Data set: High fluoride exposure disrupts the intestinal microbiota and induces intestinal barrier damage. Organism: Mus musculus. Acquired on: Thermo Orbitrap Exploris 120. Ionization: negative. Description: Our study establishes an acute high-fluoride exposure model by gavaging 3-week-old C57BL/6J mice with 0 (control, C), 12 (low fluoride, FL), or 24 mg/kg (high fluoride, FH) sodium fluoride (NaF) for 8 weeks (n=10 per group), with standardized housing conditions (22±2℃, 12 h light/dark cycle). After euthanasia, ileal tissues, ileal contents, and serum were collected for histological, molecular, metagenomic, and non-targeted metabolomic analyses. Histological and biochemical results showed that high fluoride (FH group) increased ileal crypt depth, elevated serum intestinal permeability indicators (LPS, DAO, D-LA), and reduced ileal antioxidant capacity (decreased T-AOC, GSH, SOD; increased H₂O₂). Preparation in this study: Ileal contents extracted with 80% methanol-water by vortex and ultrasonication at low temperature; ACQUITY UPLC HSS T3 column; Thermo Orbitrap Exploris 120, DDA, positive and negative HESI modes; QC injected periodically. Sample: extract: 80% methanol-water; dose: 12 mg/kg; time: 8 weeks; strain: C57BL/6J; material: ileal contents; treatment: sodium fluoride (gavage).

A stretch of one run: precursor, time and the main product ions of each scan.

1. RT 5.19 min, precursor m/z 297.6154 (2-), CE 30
m/z 96.960 <8.5> 98.956 <1.0> 134.894 <2.3> 136.891 <1.1> 297.616 <100.0> 496.272 <2.8> 497.275 <6.5> 498.273 <2.4>.

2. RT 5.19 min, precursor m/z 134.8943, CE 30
m/z 134.866 <1.9> 134.894 <100.0> 134.915 <0.5> 134.921 <0.7>.

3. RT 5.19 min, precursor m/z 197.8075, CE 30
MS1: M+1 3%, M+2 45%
m/z 160.842 <22.7> 162.839 <65.2> 197.807 <100.0>.

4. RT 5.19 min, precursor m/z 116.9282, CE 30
m/z 99.925 <1.4> 116.928 <100.0>.

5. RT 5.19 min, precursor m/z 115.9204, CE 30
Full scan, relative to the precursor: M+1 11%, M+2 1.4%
m/z 99.926 <6.5> 115.920 <100.0>.

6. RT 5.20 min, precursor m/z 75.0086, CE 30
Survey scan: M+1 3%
m/z 72.993 <1.5> 75.009 <100.0>.

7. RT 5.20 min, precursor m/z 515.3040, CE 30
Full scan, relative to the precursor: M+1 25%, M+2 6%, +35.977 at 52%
m/z 57.257 <2.7> 479.341 <0.6> 515.298 <100.0>.

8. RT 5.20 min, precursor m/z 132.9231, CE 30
m/z 100.933 <22.7> 115.920 <100.0> 116.921 <3.3> 132.923 <41.1>.

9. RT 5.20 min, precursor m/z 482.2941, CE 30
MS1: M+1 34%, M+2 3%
m/z 100.933 <0.7> 152.995 <1.4> 212.973 <0.6> 255.233 <10.8> 482.293 <100.0>.

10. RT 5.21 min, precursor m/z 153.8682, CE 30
m/z 109.029 <0.7> 153.868 <100.0>.

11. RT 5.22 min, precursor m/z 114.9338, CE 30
m/z 97.931 <1.4> 99.926 <2.0> 114.934 <100.0>.

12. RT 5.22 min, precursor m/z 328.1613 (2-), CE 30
m/z 75.009 <31.3> 85.029 <18.6> 95.014 <5.0> 96.960 <12.1> 113.024 <9.3> 146.923 <5.6> 179.899 <2.1> 192.928 <3.6> 298.653 <2.2> 319.155 <3.6> 328.161 <100.0> 481.298 <63.1> 482.302 <16.7> 509.290 <6.8> 535.306 <6.3> 536.315 <2.4> 581.315 <25.2> 582.315 <8.1>.
